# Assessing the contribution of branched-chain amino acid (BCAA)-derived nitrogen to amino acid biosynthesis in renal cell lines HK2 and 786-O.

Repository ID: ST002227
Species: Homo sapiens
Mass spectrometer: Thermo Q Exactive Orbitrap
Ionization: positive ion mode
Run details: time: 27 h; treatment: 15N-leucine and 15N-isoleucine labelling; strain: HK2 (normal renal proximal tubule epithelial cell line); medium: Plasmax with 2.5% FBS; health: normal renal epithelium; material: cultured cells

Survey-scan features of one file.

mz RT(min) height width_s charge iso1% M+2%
227.200 21.39 9.7e4 38 - - -
350.325 21.41 3.3e5 16 1 29 -
408.367 21.41 2.2e5 18 1 30 -
238.179 21.41 1.7e5 39 - - -
338.265 21.46 7.9e5 13 1 18 -
290.185 21.46 3.8e5 21 1 16 -
364.341 21.46 1.7e5 17 - - -
209.164 21.46 1.4e5 33 - - -
247.226 21.46 1.3e5 59 - - -
354.239 21.46 9.8e4 14 - - -
244.226 21.48 2.1e5 17 - - -
289.272 21.48 1.3e5 14 - - -
224.164 21.48 1.1e5 26 - - -
258.278 21.50 2.3e5 14 - - -
275.257 21.50 2.2e5 25 - - -
196.169 21.50 1.2e5 30 - - -
306.299 21.50 1.2e5 14 - - -
292.283 21.50 1.1e5 23 - - -
280.262 21.50 9.6e4 16 - - -
278.210 21.50 8.9e4 18 - - -
205.085 21.52 1.7e5 26 - - -
279.158 21.54 1.2e6 38 - - -
344.314 21.54 2.3e5 14 - - -
301.140 21.54 1.8e5 20 - - -
180.101 21.54 1.7e5 53 - - -
208.169 21.54 1.5e5 25 - - -
272.257 21.54 1.4e5 18 - - -
366.296 21.54 1.2e5 9 - - -
315.252 21.54 1.1e5 20 - - -
125.107 21.56 2.5e5 55 - - -
85.051 21.56 2.0e5 77 - - -
121.966 21.56 1.8e5 98 - - -
235.180 21.56 1.1e5 21 - - -
221.153 21.59 1.1e5 20 - - -
220.169 21.63 8.9e5 18 - - -
200.200 21.63 2.3e5 21 - - -
130.966 21.63 1.5e5 70 - - -
202.179 21.65 3.7e5 98 - - -
139.122 21.65 1.0e5 33 - - -
222.184 21.65 9.7e4 23 - - -
228.231 21.67 1.4e5 18 - - -
247.179 21.67 1.2e5 22 - - -
306.245 21.67 1.1e5 37 - - -
221.172 21.69 1.5e5 14 - - -
98.984 21.71 9.1e5 10 - - -
419.314 21.71 1.6e5 29 - - -
144.976 21.74 9.0e4 34 - - -
250.987 21.80 2.0e5 40 - - -
144.987 21.82 9.2e4 44 - - -
327.023 21.82 9.1e4 31 - - -
98.984 21.87 8.1e5 5 - - -
181.169 21.91 1.1e5 31 - - -
100.112 21.96 1.0e6 261 - - -
98.984 21.96 8.0e5 14 - - -
144.975 21.96 9.1e4 18 - - -
373.234 22.04 9.7e4 31 - - -
144.987 22.06 1.0e5 17 - - -
151.032 22.13 1.2e6 36 1 9 5
372.231 22.13 3.5e5 27 - - -
83.060 22.15 9.7e5 55 - - -
98.984 22.17 8.1e5 16 - - -
144.987 22.37 1.1e5 13 - - -
144.976 22.45 9.8e4 80 - - -
144.987 22.56 9.1e4 8 - - -
98.984 22.73 7.7e5 30 - - -
358.215 22.80 1.6e5 36 - - -
144.988 22.82 9.2e4 8 - - -
98.984 22.92 7.5e5 9 - - -
315.299 22.95 1.6e5 31 - - -
124.087 23.06 1.1e6 115 - - -
329.278 23.10 1.1e5 41 - - -
144.987 23.10 9.8e4 13 - - -
144.987 23.12 1.0e5 34 - - -
98.984 23.16 7.3e5 19 - - -
98.984 23.44 7.1e5 7 - - -
305.302 23.55 2.2e5 31 - - -
98.984 23.59 7.2e5 9 - - -
304.298 23.64 9.7e5 34 - - -
144.987 23.64 1.0e5 40 - - -
144.975 23.66 9.6e4 9 - - -
144.987 23.68 9.4e4 40 - - -
98.984 23.70 7.2e5 8 - - -
199.179 23.83 9.3e4 19 - - -
98.984 23.85 7.0e5 14 - - -
84.044 23.88 9.9e5 185 - - -
98.984 24.16 7.3e5 18 - - -
199.179 24.22 9.2e4 28 - - -
199.179 24.31 9.8e4 21 - - -
98.984 24.33 6.7e5 8 - - -
98.984 24.61 6.7e5 26 - - -
98.984 24.91 5.6e5 7 - - -
